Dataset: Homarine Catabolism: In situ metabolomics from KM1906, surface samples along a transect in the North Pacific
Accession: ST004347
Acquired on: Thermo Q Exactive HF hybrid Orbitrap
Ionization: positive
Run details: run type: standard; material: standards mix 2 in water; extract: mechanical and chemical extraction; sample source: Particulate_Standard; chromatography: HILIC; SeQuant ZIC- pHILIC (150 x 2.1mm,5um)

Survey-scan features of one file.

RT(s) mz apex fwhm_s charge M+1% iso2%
46 179.064 3.2e4 40 - - -
46 107.061 3.1e4 23 - - -
46 397.166 3.1e4 23 - - -
48 178.986 9.4e4 135 - - -
49 95.050 5.6e4 22 - - -
49 208.170 3.6e4 60 - - -
49 493.328 3.4e4 21 - - -
49 139.050 3.3e4 37 - - -
49 398.994 3.1e4 54 - - -
50 216.095 4.0e4 45 - - -
50 122.007 3.2e4 19 - - -
52 93.045 2.8e4 85 - - -
55 165.991 3.4e4 89 - - -
57 60.058 2.9e4 15 - - -
57 212.165 3.3e4 35 - - -
57 214.984 3.0e4 82 - - -
58 138.066 3.1e4 30 - - -
58 313.176 3.0e4 87 - - -
58 187.126 2.7e4 82 - - -
59 155.118 3.0e4 12 - - -
60 207.018 1.4e5 168 - - -
61 94.547 4.7e4 22 - - -
62 73.533 2.7e4 14 - - -
69 95.050 5.0e4 20 - - -
69 271.275 4.8e4 120 - - -
70 294.952 4.3e4 100 - - -
70 334.310 3.0e4 13 - - -
71 464.374 4.9e4 43 - - -
71 473.958 2.8e4 60 - - -
72 399.109 7.5e4 71 - - -
73 261.121 3.7e4 65 - - -
75 357.099 4.0e4 48 - - -
75 104.037 3.1e4 27 - - -
79 185.173 3.2e4 85 - - -
81 75.056 1.8e5 18 - - -
81 241.004 3.0e4 70 - - -
81 663.455 2.9e4 84 - - -
82 335.011 9.9e4 6 - - -
84 494.207 6.0e4 8 - - -
85 449.149 4.4e4 7 - - -
85 466.176 1.4e5 9 1 18 -
85 654.333 4.4e4 5 - - -
85 103.087 3.6e4 91 - - -
85 682.363 2.7e4 6 - - -
87 265.954 8.0e4 7 - - -
87 267.952 6.8e4 7 - - -
88 505.239 1.4e5 9 1 38 -
88 676.308 8.3e4 7 1 47 -
88 307.108 7.9e4 10 - - -
88 369.200 5.7e4 7 - - -
88 550.297 4.8e4 9 - - -
88 573.229 4.4e4 9 1 43 -
88 634.297 4.2e4 8 1 47 -
88 618.287 4.1e4 7 - - -
88 251.985 3.6e4 85 - - -
88 721.366 3.4e4 6 - - -
88 605.302 3.3e4 9 - - -
88 448.202 2.8e4 6 - - -
89 608.303 5.6e4 9 1 49 -
89 545.234 4.8e4 10 1 52 -
89 533.235 3.7e4 8 - - -
89 366.249 3.6e4 8 - - -
89 548.182 3.1e4 7 - - -
90 261.134 1.2e5 7 - - -
90 563.245 5.7e4 12 - - -
90 393.259 4.6e4 6 - - -
90 155.070 3.8e4 6 - - -
90 396.916 3.4e4 86 - - -
90 317.196 3.0e4 5 - - -
91 363.165 8.1e4 5 - - -
91 564.276 4.7e4 12 1 57 -
91 311.233 4.6e4 7 - - -
91 484.312 4.3e4 10 - - -
91 202.144 3.3e4 54 - - -
91 157.086 2.9e4 10 - - -
92 301.134 1.7e5 13 - - -
92 404.176 1.7e5 12 1 28 -
92 435.218 1.6e5 13 1 36 -
92 277.155 1.4e5 9 - - -
92 324.202 1.2e5 8 - - -
92 476.245 1.0e5 10 1 26 -
92 291.180 9.5e4 6 - - -
92 247.124 8.1e4 10 - - -
92 336.238 7.2e4 10 - - -
92 300.217 7.0e4 6 - - -
92 422.265 6.8e4 9 - - -
92 254.136 6.6e4 6 - - -
92 255.159 6.2e4 6 - - -
92 416.176 5.7e4 16 - - -
92 421.239 5.5e4 10 - - -
92 461.198 5.1e4 9 - - -
92 174.091 4.9e4 14 - - -
92 348.202 4.5e4 20 - - -
92 561.229 4.2e4 8 - - -
92 272.186 4.1e4 6 - - -
92 223.108 4.1e4 8 - - -
92 440.286 4.0e4 7 - - -
92 360.181 3.9e4 33 - - -
92 147.081 3.7e4 14 - - -
92 394.207 3.4e4 8 - - -
